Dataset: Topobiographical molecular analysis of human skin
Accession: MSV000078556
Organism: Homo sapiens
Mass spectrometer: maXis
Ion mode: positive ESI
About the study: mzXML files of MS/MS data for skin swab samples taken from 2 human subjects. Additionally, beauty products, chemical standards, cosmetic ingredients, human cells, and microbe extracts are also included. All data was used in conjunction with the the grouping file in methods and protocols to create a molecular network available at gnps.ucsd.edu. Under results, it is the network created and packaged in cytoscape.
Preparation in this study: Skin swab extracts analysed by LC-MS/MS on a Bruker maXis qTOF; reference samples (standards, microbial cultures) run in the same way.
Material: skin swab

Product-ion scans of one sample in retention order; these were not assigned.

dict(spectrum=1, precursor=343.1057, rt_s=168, peaks=[(325.092, 23), (213.158, 26), (185.165, 41), (183.112, 17), (182.049, 14), (181.049, 100), (163.075, 51), (132.103, 17), (123.041, 12), (105.033, 27)])

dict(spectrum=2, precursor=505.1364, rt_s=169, peaks=[(505.129, 100), (502.736, 7), (423.105, 7), (399.197, 7), (311.131, 18), (181.051, 7), (159.075, 7), (155.084, 7), (112.045, 7), (98.032, 7)])

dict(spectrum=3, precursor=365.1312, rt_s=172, peaks=[(365.135, 100), (348.329, 6), (235.095, 6), (219.130, 8), (167.067, 10), (161.053, 7), (158.062, 7), (132.103, 6), (119.047, 6), (93.044, 7)])

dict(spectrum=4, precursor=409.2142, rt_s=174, peaks=[(363.203, 17), (275.176, 12), (265.093, 16), (255.067, 10), (248.089, 13), (247.083, 100), (243.135, 17), (219.090, 10), (132.101, 10), (129.020, 21)])

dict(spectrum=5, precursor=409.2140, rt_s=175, peaks=[(363.205, 13), (279.173, 11), (265.095, 42), (249.093, 11), (248.086, 17), (247.085, 100), (185.115, 13), (179.075, 11), (149.047, 12), (131.035, 12)])

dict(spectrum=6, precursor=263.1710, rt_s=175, peaks=[(235.058, 9), (232.037, 8), (227.161, 6), (219.088, 13), (218.080, 9), (201.078, 10), (182.104, 100), (163.027, 7), (145.017, 6), (126.043, 7)])

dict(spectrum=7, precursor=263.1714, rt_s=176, peaks=[(261.109, 11), (245.136, 11), (235.065, 17), (232.039, 11), (227.161, 20), (227.126, 19), (219.088, 12), (193.074, 9), (182.106, 100), (145.015, 9)])

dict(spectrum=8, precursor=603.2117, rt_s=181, peaks=[(603.205, 100), (539.594, 13), (519.266, 9), (425.124, 10), (331.119, 11), (307.152, 11), (284.130, 8), (235.129, 10), (197.125, 9), (188.078, 9)])

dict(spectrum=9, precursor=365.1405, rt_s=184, peaks=[(365.136, 100), (363.174, 8), (363.146, 7), (362.689, 6), (309.206, 10), (297.130, 8), (271.144, 6), (203.130, 7), (149.058, 8), (95.086, 7)])

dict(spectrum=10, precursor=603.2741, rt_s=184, peaks=[(416.167, 17), (415.164, 100), (365.137, 9), (264.081, 8), (263.081, 20), (245.070, 31), (227.057, 36), (209.047, 36), (207.067, 8), (153.021, 7)])

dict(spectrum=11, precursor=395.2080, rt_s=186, peaks=[(322.089, 63), (319.095, 60), (287.171, 60), (262.152, 91), (261.161, 100), (167.063, 69), (133.087, 57), (130.057, 63), (124.036, 66), (98.973, 57)])

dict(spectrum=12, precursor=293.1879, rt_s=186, peaks=[(250.222, 28), (248.210, 71), (222.201, 27), (221.201, 41), (195.118, 29), (194.117, 100), (181.080, 21), (135.088, 20), (120.081, 43), (116.965, 20)])

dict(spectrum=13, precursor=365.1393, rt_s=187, peaks=[(365.137, 100), (363.177, 6), (335.186, 6), (257.153, 4), (237.136, 4), (177.111, 5), (175.103, 5), (139.075, 5), (125.096, 4), (119.047, 4)])

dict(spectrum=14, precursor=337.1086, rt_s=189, peaks=[(335.181, 100), (307.250, 26), (301.188, 26), (271.086, 28), (269.128, 25), (243.178, 25), (233.106, 27), (192.100, 24), (179.108, 28), (136.116, 23)])

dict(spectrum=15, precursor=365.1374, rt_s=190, peaks=[(365.135, 100), (363.182, 4), (348.155, 4), (328.915, 4), (321.168, 5), (304.739, 4), (184.116, 4), (167.104, 4), (145.083, 4), (124.091, 4)])

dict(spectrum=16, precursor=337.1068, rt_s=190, peaks=[(337.103, 100), (335.135, 10), (319.159, 8), (319.127, 9), (318.144, 9), (301.168, 8), (290.113, 10), (267.094, 8), (189.091, 9), (123.041, 9)])

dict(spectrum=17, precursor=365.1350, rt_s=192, peaks=[(365.135, 100), (351.255, 6), (313.104, 5), (248.140, 5), (207.967, 5), (185.115, 6), (145.022, 5), (137.055, 5), (135.046, 6), (134.066, 5)])

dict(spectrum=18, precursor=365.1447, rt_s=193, peaks=[(327.231, 58), (326.231, 98), (309.226, 64), (200.123, 64), (185.114, 78), (178.194, 62), (163.075, 100), (156.136, 51), (137.051, 51), (122.035, 53)])

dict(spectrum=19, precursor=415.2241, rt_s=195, peaks=[(387.143, 13), (240.972, 9), (235.085, 16), (234.076, 16), (233.078, 100), (187.999, 9), (177.092, 9), (167.065, 8), (156.992, 8), (123.050, 9)])

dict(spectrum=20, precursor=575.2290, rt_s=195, peaks=[(566.529, 9), (554.296, 9), (543.815, 9), (489.267, 8), (381.033, 8), (366.135, 15), (365.133, 100), (303.207, 9), (277.149, 9), (233.077, 14)])

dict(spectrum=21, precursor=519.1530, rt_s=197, peaks=[(498.479, 100), (457.316, 81), (449.716, 85), (362.121, 85), (308.212, 89), (261.113, 81), (223.069, 78), (205.087, 78), (181.000, 93), (131.065, 81)])

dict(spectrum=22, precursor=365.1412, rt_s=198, peaks=[(363.169, 100), (360.251, 68), (331.183, 77), (307.145, 71), (305.072, 68), (213.073, 68), (209.872, 71), (195.090, 68), (155.045, 71), (134.094, 68)])

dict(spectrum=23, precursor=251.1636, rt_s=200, peaks=[(251.161, 100), (249.145, 8), (235.169, 11), (233.076, 7), (230.110, 7), (210.082, 7), (209.080, 7), (173.104, 7), (120.073, 6), (106.035, 7)])

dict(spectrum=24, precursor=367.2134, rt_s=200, peaks=[(365.194, 10), (365.135, 100), (309.167, 25), (287.150, 10), (251.125, 21), (243.095, 8), (167.068, 8), (136.087, 11), (129.065, 7), (111.083, 7)])

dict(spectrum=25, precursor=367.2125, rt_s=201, peaks=[(367.209, 27), (365.193, 22), (365.134, 100), (309.164, 14), (305.225, 9), (293.130, 10), (251.126, 11), (239.056, 9), (140.069, 8), (136.086, 9)])

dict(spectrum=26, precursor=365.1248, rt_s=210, peaks=[(363.180, 97), (324.996, 77), (324.101, 84), (255.121, 77), (250.084, 81), (219.099, 74), (193.075, 71), (181.085, 77), (137.057, 71), (131.088, 100)])

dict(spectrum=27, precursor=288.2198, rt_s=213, peaks=[(288.216, 100), (286.280, 11), (271.149, 13), (246.199, 13), (229.140, 42), (216.209, 9), (193.165, 8), (178.075, 8), (159.081, 9), (133.106, 9)])

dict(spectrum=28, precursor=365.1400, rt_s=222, peaks=[(363.217, 93), (327.223, 51), (308.097, 67), (307.093, 53), (247.075, 100), (243.099, 51), (234.017, 53), (206.085, 49), (144.112, 87), (136.049, 58)])

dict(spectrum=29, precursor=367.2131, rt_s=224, peaks=[(365.223, 17), (365.192, 14), (365.133, 100), (333.209, 5), (285.119, 7), (267.151, 9), (243.088, 5), (195.101, 8), (185.118, 6), (143.106, 5)])

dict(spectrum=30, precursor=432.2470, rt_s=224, peaks=[(415.221, 58), (414.230, 100), (304.120, 34), (293.210, 46), (286.117, 25), (258.115, 26), (173.113, 37), (155.105, 23), (139.109, 36), (107.086, 23)])

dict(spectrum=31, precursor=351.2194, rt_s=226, peaks=[(349.195, 100), (310.198, 34), (231.086, 36), (193.123, 28), (179.143, 31), (167.109, 31), (137.980, 42), (135.032, 30), (125.061, 28), (107.049, 34)])

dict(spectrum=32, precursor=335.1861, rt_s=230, peaks=[(311.126, 100), (298.197, 74), (280.009, 85), (249.029, 74), (172.075, 81), (159.116, 74), (149.063, 74), (142.014, 74), (119.088, 74), (105.034, 93)])

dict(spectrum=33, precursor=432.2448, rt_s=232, peaks=[(432.240, 100), (415.232, 12), (414.228, 36), (386.236, 12), (304.120, 32), (293.209, 26), (291.192, 9), (240.102, 12), (217.079, 8), (194.115, 8)])

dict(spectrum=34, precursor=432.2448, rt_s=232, peaks=[(432.240, 100), (414.228, 46), (395.239, 18), (304.120, 35), (293.209, 20), (286.109, 14), (249.107, 11), (236.118, 13), (155.105, 13), (123.046, 11)])

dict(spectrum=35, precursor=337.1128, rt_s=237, peaks=[(335.222, 60), (335.185, 100), (293.069, 51), (279.048, 51), (209.017, 42), (191.100, 42), (165.120, 44), (138.963, 42), (98.093, 47)])

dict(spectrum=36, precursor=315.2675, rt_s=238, peaks=[(287.174, 6), (281.251, 6), (214.203, 7), (213.202, 20), (212.200, 100), (156.170, 5), (149.058, 32), (115.083, 5), (105.031, 10), (95.049, 5)])

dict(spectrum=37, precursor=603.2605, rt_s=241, peaks=[(559.692, 7), (488.713, 7), (452.317, 7), (383.143, 7), (366.137, 32), (365.134, 100), (261.110, 35), (243.138, 6), (109.066, 6), (94.072, 6)])

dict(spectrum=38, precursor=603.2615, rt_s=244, peaks=[(526.508, 7), (441.227, 7), (406.243, 8), (366.136, 22), (365.188, 13), (365.134, 100), (342.178, 8), (261.111, 21), (187.102, 8), (149.061, 8)])

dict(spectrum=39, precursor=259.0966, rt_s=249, peaks=[(259.093, 100), (257.245, 20), (241.210, 14), (217.082, 13), (177.063, 14), (176.146, 14), (123.121, 16), (117.088, 16), (109.101, 15), (89.058, 14)])

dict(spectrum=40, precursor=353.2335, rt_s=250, peaks=[(351.212, 100), (334.178, 29), (305.061, 28), (295.095, 28), (267.116, 49), (212.177, 33), (167.068, 29), (142.074, 28), (116.965, 31), (105.036, 33)])

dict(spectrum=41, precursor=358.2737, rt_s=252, peaks=[(341.263, 24), (340.257, 100), (296.263, 12), (295.260, 13), (294.256, 28), (185.090, 14), (164.080, 10), (163.074, 51), (156.174, 24), (105.032, 14)])

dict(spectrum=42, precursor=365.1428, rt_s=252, peaks=[(363.225, 100), (363.184, 57), (327.212, 50), (290.173, 55), (271.182, 68), (247.116, 55), (169.119, 48), (167.037, 57), (151.948, 57), (138.984, 50)])

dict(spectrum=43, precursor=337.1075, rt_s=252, peaks=[(337.104, 100), (335.222, 16), (306.184, 6), (250.116, 8), (246.129, 8), (235.098, 6), (164.092, 6), (139.068, 6), (139.049, 11), (121.106, 7)])

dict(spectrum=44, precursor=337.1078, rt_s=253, peaks=[(337.105, 100), (335.222, 11), (335.182, 10), (299.286, 6), (205.018, 6), (175.000, 6), (160.992, 7), (151.109, 6), (126.099, 6), (102.980, 6)])

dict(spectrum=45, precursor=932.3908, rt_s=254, peaks=[(932.377, 100), (660.140, 11), (462.070, 11), (388.061, 12), (350.049, 10), (244.024, 14), (202.015, 10), (132.013, 11), (120.995, 11), (97.026, 10)])

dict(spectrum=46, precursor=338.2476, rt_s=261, peaks=[(338.243, 100), (320.234, 35), (292.238, 55), (284.132, 23), (218.070, 20), (211.094, 52), (175.089, 19), (156.075, 48), (110.069, 70), (102.054, 19)])

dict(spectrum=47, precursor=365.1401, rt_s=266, peaks=[(348.314, 72), (347.216, 62), (273.187, 62), (262.999, 56), (248.117, 51), (223.916, 64), (107.086, 59), (105.063, 54), (105.032, 100), (95.084, 62)])

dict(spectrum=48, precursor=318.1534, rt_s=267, peaks=[(318.149, 100), (302.270, 11), (297.125, 8), (291.258, 5), (279.038, 8), (276.100, 5), (219.016, 10), (201.009, 7), (200.042, 10), (191.039, 6)])

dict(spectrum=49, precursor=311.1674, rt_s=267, peaks=[(311.164, 100), (278.247, 7), (263.144, 7), (247.165, 11), (185.069, 7), (171.064, 8), (137.129, 6), (137.019, 6), (111.041, 6), (95.085, 6)])

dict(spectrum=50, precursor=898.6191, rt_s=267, peaks=[(898.607, 33), (303.270, 18), (302.268, 100), (284.254, 12), (267.250, 15), (266.245, 38), (264.231, 8), (248.239, 5), (236.236, 6), (95.085, 4)])

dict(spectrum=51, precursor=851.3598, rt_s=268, peaks=[(851.348, 100), (847.397, 14), (807.998, 11), (690.337, 18), (689.338, 18), (635.288, 11), (619.335, 11), (457.278, 22), (417.099, 16), (302.269, 14)])

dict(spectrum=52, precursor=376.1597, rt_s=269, peaks=[(376.156, 100), (374.237, 8), (367.150, 16), (261.029, 13), (258.058, 9), (249.043, 7), (219.018, 10), (202.026, 8), (201.009, 19), (191.036, 11)])

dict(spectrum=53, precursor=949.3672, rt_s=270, peaks=[(691.335, 42), (690.345, 100), (689.335, 98), (620.334, 36), (619.333, 33), (476.068, 31), (457.281, 61), (435.112, 60), (417.100, 42), (255.051, 32)])

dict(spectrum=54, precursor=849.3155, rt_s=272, peaks=[(849.309, 100), (689.330, 14), (635.293, 27), (473.237, 27), (329.195, 20), (311.189, 30), (293.177, 35), (279.040, 24), (262.029, 16), (261.026, 28)])

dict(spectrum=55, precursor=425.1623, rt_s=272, peaks=[(423.273, 59), (423.225, 100), (416.149, 92), (365.139, 76), (353.146, 94), (332.222, 51), (298.060, 53), (279.034, 98), (261.032, 71), (99.006, 90)])

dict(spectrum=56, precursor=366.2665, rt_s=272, peaks=[(366.264, 100), (349.263, 20), (348.247, 34), (341.277, 13), (315.151, 13), (248.167, 12), (210.102, 12), (189.034, 12), (131.090, 13), (120.067, 13)])

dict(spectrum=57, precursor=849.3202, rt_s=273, peaks=[(849.309, 100), (635.300, 12), (474.242, 10), (473.246, 20), (329.201, 9), (311.187, 15), (294.180, 11), (293.176, 10), (261.026, 29), (219.018, 13)])

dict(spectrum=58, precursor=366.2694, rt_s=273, peaks=[(366.268, 100), (364.260, 94), (358.160, 49), (348.250, 72), (323.192, 55), (295.279, 47), (193.115, 45), (168.074, 55), (158.078, 45), (93.072, 62)])

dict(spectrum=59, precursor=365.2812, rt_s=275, peaks=[(365.277, 100), (363.247, 7), (307.270, 21), (262.213, 14), (157.099, 5), (153.046, 5), (136.968, 4), (126.050, 18), (110.072, 7), (109.099, 5)])

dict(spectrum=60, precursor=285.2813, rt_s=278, peaks=[(285.281, 100), (240.228, 79), (227.185, 50), (151.111, 52), (149.133, 65), (140.041, 60), (125.130, 52), (106.086, 46), (106.049, 46), (103.075, 44)])

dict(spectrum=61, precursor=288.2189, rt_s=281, peaks=[(288.215, 19), (286.268, 20), (273.191, 34), (269.198, 30), (255.127, 20), (203.175, 20), (107.053, 18), (106.087, 28), (106.049, 100), (105.069, 19)])

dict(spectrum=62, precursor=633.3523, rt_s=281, peaks=[(633.343, 100), (573.025, 8), (571.218, 7), (473.260, 9), (471.292, 8), (347.096, 9), (269.250, 8), (203.053, 9), (120.075, 7), (109.062, 7)])

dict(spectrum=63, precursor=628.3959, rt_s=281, peaks=[(326.131, 8), (325.112, 11), (288.263, 8), (287.256, 23), (270.252, 22), (269.246, 100), (251.239, 12), (233.225, 12), (163.060, 14), (109.066, 7)])

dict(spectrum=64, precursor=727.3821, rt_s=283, peaks=[(442.129, 18), (441.120, 34), (423.112, 24), (405.101, 26), (279.068, 13), (262.067, 13), (261.059, 100), (163.062, 14), (145.047, 16), (127.039, 16)])

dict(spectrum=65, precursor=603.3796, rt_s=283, peaks=[(317.281, 9), (316.284, 45), (314.180, 11), (313.179, 100), (313.104, 7), (298.278, 12), (291.195, 9), (280.257, 22), (227.137, 7), (173.087, 7)])

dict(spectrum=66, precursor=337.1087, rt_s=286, peaks=[(335.197, 68), (335.170, 58), (335.130, 100), (306.184, 55), (297.067, 55), (252.025, 50), (184.070, 50), (169.055, 63)])

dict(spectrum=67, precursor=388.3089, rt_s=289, peaks=[(388.303, 100), (370.229, 7), (369.114, 8), (311.229, 9), (283.175, 8), (267.136, 9), (149.020, 7), (146.054, 7), (130.084, 7), (125.094, 9)])

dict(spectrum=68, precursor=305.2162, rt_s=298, peaks=[(303.289, 7), (303.196, 11), (288.205, 26), (287.203, 100), (254.217, 10), (253.221, 9), (217.195, 7), (165.128, 9), (137.094, 10), (96.089, 7)])

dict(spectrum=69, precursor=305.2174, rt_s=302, peaks=[(303.193, 8), (303.108, 8), (288.207, 21), (287.202, 100), (271.183, 8), (268.196, 8), (259.208, 15), (223.205, 8), (171.132, 8), (113.059, 14)])

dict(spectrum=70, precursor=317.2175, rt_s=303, peaks=[(301.204, 12), (300.210, 18), (299.202, 100), (281.189, 13), (217.195, 10), (175.146, 9), (150.064, 12), (149.057, 19), (121.097, 9), (105.033, 10)])

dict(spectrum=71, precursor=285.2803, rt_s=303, peaks=[(285.278, 20), (269.265, 16), (268.263, 100), (250.250, 10), (238.251, 20), (197.192, 7), (159.137, 6), (136.118, 7), (135.116, 7), (101.059, 6)])

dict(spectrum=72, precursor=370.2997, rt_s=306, peaks=[(370.294, 15), (368.208, 3), (311.222, 3), (292.111, 2), (255.250, 5), (254.306, 2), (254.246, 100), (157.084, 2), (117.101, 2), (107.086, 2)])

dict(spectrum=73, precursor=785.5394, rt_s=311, peaks=[(437.198, 2), (373.328, 2), (372.329, 20), (371.326, 64), (370.292, 2), (270.267, 1), (269.267, 22), (268.263, 100), (212.208, 1), (211.202, 2)])

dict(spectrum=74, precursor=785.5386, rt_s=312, peaks=[(439.193, 1), (437.184, 2), (373.332, 3), (372.330, 30), (371.325, 85), (270.269, 2), (269.265, 15), (268.262, 100), (254.245, 1), (211.203, 3)])

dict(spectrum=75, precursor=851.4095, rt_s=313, peaks=[(439.196, 14), (438.199, 24), (437.192, 100), (437.045, 4), (436.276, 4), (303.129, 5), (239.097, 4), (216.075, 4), (199.112, 4), (151.109, 4)])

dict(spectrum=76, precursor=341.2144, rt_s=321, peaks=[(341.210, 100), (289.172, 9), (267.094, 5), (247.119, 5), (243.060, 6), (229.177, 5), (163.074, 25), (141.087, 6), (125.056, 6), (105.033, 13)])

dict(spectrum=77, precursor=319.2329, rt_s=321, peaks=[(317.323, 14), (317.211, 3), (303.214, 6), (302.221, 22), (301.219, 100), (273.223, 7), (235.204, 3), (133.101, 3), (111.116, 3), (97.101, 2)])

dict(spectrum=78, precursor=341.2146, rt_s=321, peaks=[(341.212, 100), (339.248, 9), (339.102, 14), (253.111, 9), (174.002, 7), (169.024, 6), (163.073, 36), (105.031, 12), (97.967, 7), (95.018, 7)])

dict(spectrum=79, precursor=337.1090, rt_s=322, peaks=[(335.219, 100), (335.179, 23), (335.122, 20), (321.218, 17), (286.181, 16), (279.996, 21), (251.233, 18), (202.060, 16), (168.002, 18), (121.099, 15)])

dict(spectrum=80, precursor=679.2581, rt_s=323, peaks=[(523.051, 7), (395.025, 7), (367.140, 8), (366.137, 30), (365.134, 100), (363.667, 7), (362.702, 6), (338.107, 24), (337.100, 70), (215.123, 6)])

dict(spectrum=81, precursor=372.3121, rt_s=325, peaks=[(372.309, 100), (342.944, 4), (314.243, 4), (313.236, 15), (268.260, 8), (227.089, 4), (211.207, 3), (205.118, 3), (149.059, 13), (105.033, 6)])

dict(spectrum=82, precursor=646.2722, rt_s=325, peaks=[(337.102, 100), (333.209, 4), (332.139, 7), (331.241, 4), (316.131, 3), (315.121, 12), (150.061, 7), (149.058, 17), (118.079, 3), (105.032, 5)])

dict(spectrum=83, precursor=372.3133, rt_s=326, peaks=[(372.308, 100), (314.233, 8), (313.233, 11), (296.185, 4), (254.246, 4), (212.217, 5), (149.059, 6), (132.064, 3), (129.077, 7), (127.108, 3)])

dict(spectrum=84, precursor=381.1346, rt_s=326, peaks=[(381.129, 100), (379.244, 9), (360.259, 4), (276.001, 4), (205.203, 4), (181.032, 4), (133.092, 4), (131.975, 4), (125.094, 4), (95.008, 5)])

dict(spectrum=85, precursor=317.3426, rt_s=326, peaks=[(297.240, 8), (223.105, 6), (157.119, 6), (151.066, 11), (150.061, 13), (149.058, 100), (141.163, 5), (106.037, 7), (105.033, 47), (90.095, 6)])

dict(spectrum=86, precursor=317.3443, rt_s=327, peaks=[(315.184, 7), (298.312, 7), (260.875, 6), (227.125, 6), (181.061, 6), (150.061, 19), (149.058, 100), (138.139, 6), (119.088, 7), (105.033, 31)])

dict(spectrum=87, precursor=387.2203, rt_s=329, peaks=[(385.317, 20), (238.152, 16), (237.146, 49), (192.108, 28), (191.106, 100), (173.096, 33), (147.081, 22), (135.080, 16), (131.047, 13), (93.070, 15)])

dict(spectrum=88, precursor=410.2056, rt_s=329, peaks=[(357.084, 81), (282.129, 100), (222.057, 89), (207.102, 81), (197.178, 81), (175.097, 78), (167.073, 89), (131.104, 78), (129.074, 78), (107.088, 81)])

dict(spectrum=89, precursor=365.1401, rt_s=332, peaks=[(349.164, 49), (348.248, 100), (261.187, 47), (230.950, 57), (213.125, 47), (152.012, 51), (141.049, 49), (116.107, 47), (108.078, 53), (107.084, 67)])

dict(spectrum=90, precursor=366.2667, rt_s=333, peaks=[(366.262, 100), (364.257, 16), (350.252, 10), (348.253, 15), (331.335, 10), (159.081, 10), (135.114, 10), (119.086, 9), (95.086, 16), (91.054, 12)])

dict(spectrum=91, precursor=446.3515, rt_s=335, peaks=[(446.345, 100), (429.341, 5), (428.340, 6), (401.174, 4), (382.147, 8), (366.135, 3), (236.149, 14), (227.125, 3), (119.086, 5), (105.065, 3)])

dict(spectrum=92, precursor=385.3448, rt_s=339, peaks=[(385.341, 100), (339.326, 9), (323.313, 13), (322.307, 27), (305.169, 7), (199.070, 8), (191.108, 14), (147.112, 13), (130.085, 8), (107.047, 8)])

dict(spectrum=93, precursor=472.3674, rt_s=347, peaks=[(472.362, 100), (470.306, 7), (454.359, 7), (439.313, 8), (411.345, 7), (398.249, 7), (344.278, 6), (343.290, 7), (236.150, 20), (161.096, 7)])

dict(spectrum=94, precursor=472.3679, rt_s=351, peaks=[(472.362, 100), (469.251, 7), (455.348, 7), (454.355, 8), (451.180, 5), (236.149, 15), (201.069, 6), (125.098, 6), (95.086, 6), (81.076, 6)])

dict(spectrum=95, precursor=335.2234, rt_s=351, peaks=[(333.201, 63), (293.209, 45), (177.087, 68), (149.092, 50), (129.065, 63), (105.034, 100)])

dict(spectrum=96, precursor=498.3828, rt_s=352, peaks=[(498.379, 100), (496.328, 6), (481.367, 6), (413.719, 7), (339.228, 5), (266.188, 6), (236.149, 12), (163.075, 7), (149.975, 6), (105.071, 5)])

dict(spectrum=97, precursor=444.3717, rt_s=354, peaks=[(444.366, 100), (429.212, 7), (323.168, 7), (244.028, 9), (241.228, 7), (207.202, 7), (171.106, 8), (155.109, 6), (138.970, 8), (125.098, 7)])

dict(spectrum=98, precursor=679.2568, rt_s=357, peaks=[(659.563, 9), (385.261, 9), (366.138, 26), (365.134, 48), (338.107, 29), (337.106, 100), (335.220, 8), (283.045, 8), (143.111, 8), (127.032, 8)])

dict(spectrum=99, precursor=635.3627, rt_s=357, peaks=[(366.139, 36), (365.137, 100), (364.257, 11), (329.204, 9), (295.231, 10), (293.210, 12), (279.145, 10), (241.068, 9), (180.110, 9), (119.086, 9)])

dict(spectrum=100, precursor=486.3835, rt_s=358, peaks=[(467.298, 49), (467.229, 53), (449.287, 53), (262.113, 49), (236.149, 100), (221.146, 47), (194.125, 47), (193.074, 53), (189.102, 51), (111.077, 49)])
